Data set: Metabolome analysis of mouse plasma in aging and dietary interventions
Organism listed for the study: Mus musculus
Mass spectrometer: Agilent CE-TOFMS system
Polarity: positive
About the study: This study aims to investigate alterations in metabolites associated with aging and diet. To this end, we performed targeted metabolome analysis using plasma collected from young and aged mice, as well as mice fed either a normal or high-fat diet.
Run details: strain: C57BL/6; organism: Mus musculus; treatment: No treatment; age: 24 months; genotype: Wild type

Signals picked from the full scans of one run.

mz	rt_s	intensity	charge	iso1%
66.305	1548	6.9e3	-	-
68.023	1548	3.7e3	-	-
165.015	1549	2.6e3	-	-
182.038	1549	2.6e3	-	-
153.031	1550	7.1e3	-	-
107.069	1550	3.8e3	-	-
66.935	1551	3.4e3	-	-
425.219	1552	6.9e3	-	-
129.033	1553	7.4e3	-	-
129.029	1554	7.4e3	-	-
64.020	1554	3.3e3	-	-
66.983	1554	3.1e3	-	-
66.253	1554	7.8e3	-	-
66.568	1554	4.8e3	-	-
101.009	1554	2.4e3	-	-
66.766	1555	4.0e3	-	-
67.333	1555	2.4e3	-	-
66.249	1556	8.1e3	-	-
67.002	1557	3.1e3	-	-
182.038	1557	3.0e3	-	-
116.996	1558	5.6e3	-	-
162.995	1558	4.1e3	-	-
385.298	1558	2.3e3	-	-
66.709	1558	4.1e3	-	-
67.026	1559	3.5e3	-	-
161.059	1560	3.0e3	-	-
267.235	1560	2.3e3	-	-
197.224	1561	2.3e3	-	-
66.559	1562	4.8e3	-	-
153.031	1562	7.3e3	-	-
66.610	1562	4.6e3	-	-
162.991	1562	4.5e3	-	-
84.961	1563	2.9e3	-	-
111.991	1563	2.4e3	-	-
116.996	1564	4.8e3	-	-
67.370	1564	2.4e3	-	-
67.337	1564	2.6e3	-	-
67.475	1567	2.4e3	-	-
129.033	1570	6.6e3	-	-
83.149	1571	2.6e3	-	-
51.106	1571	2.3e3	-	-
429.320	1571	2.2e3	-	-
66.804	1572	3.6e3	-	-
297.239	1572	3.0e3	-	-
101.009	1572	2.5e3	-	-
153.035	1572	6.9e3	-	-
93.053	1572	3.6e3	-	-
66.813	1572	3.5e3	-	-
385.291	1572	2.6e3	-	-
66.780	1576	3.9e3	-	-
385.298	1576	2.6e3	-	-
66.286	1578	7.1e3	-	-
116.986	1578	5.0e3	-	-
66.648	1578	4.3e3	-	-
68.023	1578	4.2e3	-	-
107.073	1578	3.3e3	-	-
117.010	1578	2.8e3	-	-
267.228	1578	2.5e3	-	-
67.451	1578	2.3e3	-	-
66.573	1578	4.9e3	-	-
67.361	1578	2.5e3	-	-
425.213	1579	6.6e3	-	-
83.149	1579	2.6e3	-	-
165.015	1580	2.6e3	-	-
68.017	1580	4.5e3	-	-
116.996	1581	5.3e3	-	-
162.991	1581	4.5e3	-	-
64.016	1581	3.1e3	-	-
203.084	1582	2.1e3	-	-
66.700	1582	4.1e3	-	-
66.254	1583	7.6e3	-	-
66.465	1583	5.5e3	-	-
385.298	1584	2.4e3	-	-
84.961	1584	2.8e3	-	-
67.257	1584	2.7e3	-	-
67.002	1586	3.3e3	-	-
153.031	1586	7.1e3	-	-
68.022	1586	3.9e3	-	-
107.073	1588	3.9e3	-	-
297.239	1588	2.9e3	-	-
267.235	1588	2.3e3	-	-
116.986	1590	4.5e3	-	-
87.080	1590	2.7e3	-	-
164.985	1590	2.4e3	-	-
66.893	1591	3.5e3	-	-
67.219	1591	3.0e3	-	-
457.353	1593	3.3e3	-	-
116.996	1594	5.1e3	-	-
67.394	1595	2.5e3	-	-
68.997	1596	5.9e3	-	-
75.079	1596	5.4e3	-	-
197.229	1596	2.4e3	-	-
51.106	1597	2.4e3	-	-
64.942	1598	2.4e3	-	-
311.254	1599	4.8e3	-	-
66.258	1600	7.7e3	-	-
66.823	1600	3.7e3	-	-
66.029	1600	8.8e3	-	-
129.033	1600	7.2e3	-	-
182.033	1601	3.8e3	-	-
